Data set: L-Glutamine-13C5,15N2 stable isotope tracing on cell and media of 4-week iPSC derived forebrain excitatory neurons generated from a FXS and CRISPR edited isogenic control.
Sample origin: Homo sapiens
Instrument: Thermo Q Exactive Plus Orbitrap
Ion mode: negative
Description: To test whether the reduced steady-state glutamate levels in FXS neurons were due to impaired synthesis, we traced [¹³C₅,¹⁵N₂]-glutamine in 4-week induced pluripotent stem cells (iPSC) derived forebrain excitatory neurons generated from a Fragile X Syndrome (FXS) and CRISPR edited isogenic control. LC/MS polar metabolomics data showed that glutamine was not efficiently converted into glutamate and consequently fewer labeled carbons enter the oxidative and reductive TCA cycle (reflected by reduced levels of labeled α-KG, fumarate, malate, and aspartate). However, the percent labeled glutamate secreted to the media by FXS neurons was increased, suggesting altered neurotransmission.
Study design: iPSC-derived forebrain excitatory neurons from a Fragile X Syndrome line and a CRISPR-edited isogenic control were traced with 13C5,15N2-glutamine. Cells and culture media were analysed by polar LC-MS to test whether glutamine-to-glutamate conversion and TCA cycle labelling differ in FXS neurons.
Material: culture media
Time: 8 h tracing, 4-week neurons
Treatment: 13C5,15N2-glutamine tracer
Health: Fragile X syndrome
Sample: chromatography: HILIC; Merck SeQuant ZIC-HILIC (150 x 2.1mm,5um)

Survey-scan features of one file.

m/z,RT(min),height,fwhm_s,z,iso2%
212.057,5.04,4.2e5,6,-,-
240.089,5.04,4.1e5,3,1,-
232.084,5.04,4.0e5,3,-,-
215.093,5.04,4.0e5,6,-,-
227.105,5.04,3.6e5,3,-,-
147.055,5.04,3.6e5,17,-,-
252.100,5.04,3.6e5,3,-,-
187.073,5.04,3.5e5,17,-,-
201.089,5.04,3.5e5,17,-,-
172.070,5.04,3.5e5,17,-,-
180.077,5.04,3.5e5,19,-,-
230.068,5.04,3.4e5,3,-,-
244.084,5.04,3.4e5,3,-,-
146.046,5.04,3.3e5,16,-,-
197.083,5.04,3.3e5,17,-,-
269.116,5.04,3.3e5,3,-,-
190.062,5.04,3.3e5,17,-,-
257.116,5.04,3.3e5,3,-,-
217.073,5.04,3.3e5,17,-,-
189.041,5.04,3.2e5,6,-,-
253.085,5.04,3.2e5,3,1,-
226.110,5.04,3.2e5,3,-,-
144.019,5.04,3.1e5,30,-,-
187.081,5.04,3.1e5,13,-,-
251.105,5.04,3.0e5,3,1,-
264.100,5.04,3.0e5,3,-,-
266.116,5.04,2.9e5,3,-,-
192.077,5.04,2.9e5,6,-,-
246.100,5.04,2.9e5,3,-,-
267.100,5.04,2.9e5,3,-,-
215.068,5.04,2.8e5,4,-,-
259.095,5.04,2.8e5,3,-,-
187.098,5.04,2.7e5,17,-,-
222.078,5.04,2.7e5,3,-,-
227.069,5.04,2.6e5,3,-,-
249.089,5.04,2.6e5,3,-,-
100.998,5.04,2.6e5,7,-,-
141.020,5.04,2.5e5,4,-,-
231.100,5.04,2.5e5,3,-,-
206.068,5.04,2.5e5,6,-,-
217.084,5.04,2.5e5,13,-,-
296.127,5.04,2.4e5,4,-,-
240.100,5.04,2.4e5,3,-,-
188.082,5.04,2.4e5,17,-,-
215.105,5.04,2.4e5,6,-,-
215.057,5.04,2.4e5,16,-,-
137.071,5.04,2.4e5,34,-,-
268.096,5.04,2.4e5,4,-,-
254.105,5.04,2.4e5,3,-,-
220.084,5.04,2.4e5,3,-,-
170.072,5.04,2.3e5,10,-,-
106.044,5.04,2.3e5,7,-,-
119.048,5.04,2.3e5,6,-,-
278.116,5.04,2.3e5,3,-,-
195.067,5.04,2.3e5,7,-,-
231.089,5.04,2.2e5,3,-,-
158.054,5.04,2.2e5,36,-,-
199.081,5.04,2.2e5,4,-,-
160.070,5.04,2.2e5,34,-,-
189.089,5.04,2.2e5,11,-,-
149.071,5.04,2.2e5,19,-,-
121.059,5.04,2.2e5,17,-,-
238.085,5.04,2.1e5,4,-,-
229.073,5.04,2.1e5,3,-,-
214.110,5.04,2.1e5,16,-,-
186.067,5.04,2.1e5,16,-,-
242.068,5.04,2.1e5,3,-,-
250.085,5.04,2.1e5,4,-,-
281.116,5.04,2.1e5,4,-,-
176.093,5.04,2.0e5,6,-,-
235.074,5.04,2.0e5,4,1,-
135.038,5.04,2.0e5,63,-,-
282.111,5.04,2.0e5,3,-,-
280.096,5.04,1.9e5,4,-,-
199.098,5.04,1.9e5,29,-,-
175.098,5.04,1.9e5,6,-,-
197.058,5.04,1.9e5,16,-,-
308.127,5.04,1.9e5,4,-,-
129.045,5.04,1.9e5,16,-,-
239.069,5.04,1.9e5,3,-,-
162.022,5.04,1.9e5,13,-,-
258.100,5.04,1.9e5,3,-,-
285.111,5.04,1.9e5,3,-,-
148.070,5.04,1.9e5,17,-,-
241.121,5.04,1.9e5,3,-,-
188.046,5.04,1.9e5,7,-,-
204.052,5.04,1.8e5,4,-,-
92.013,5.04,1.8e5,30,-,-
139.061,5.04,1.8e5,23,-,-
155.045,5.04,1.8e5,36,-,-
256.121,5.04,1.8e5,4,-,-
107.060,5.04,1.7e5,29,-,-
182.056,5.04,1.7e5,17,-,-
176.065,5.04,1.7e5,30,-,-
163.070,5.04,1.7e5,14,-,-
192.089,5.04,1.7e5,17,-,-
234.099,5.04,1.6e5,9,-,-
216.052,5.04,1.6e5,11,-,-
294.112,5.04,1.6e5,7,-,-
153.066,5.04,1.6e5,30,-,-
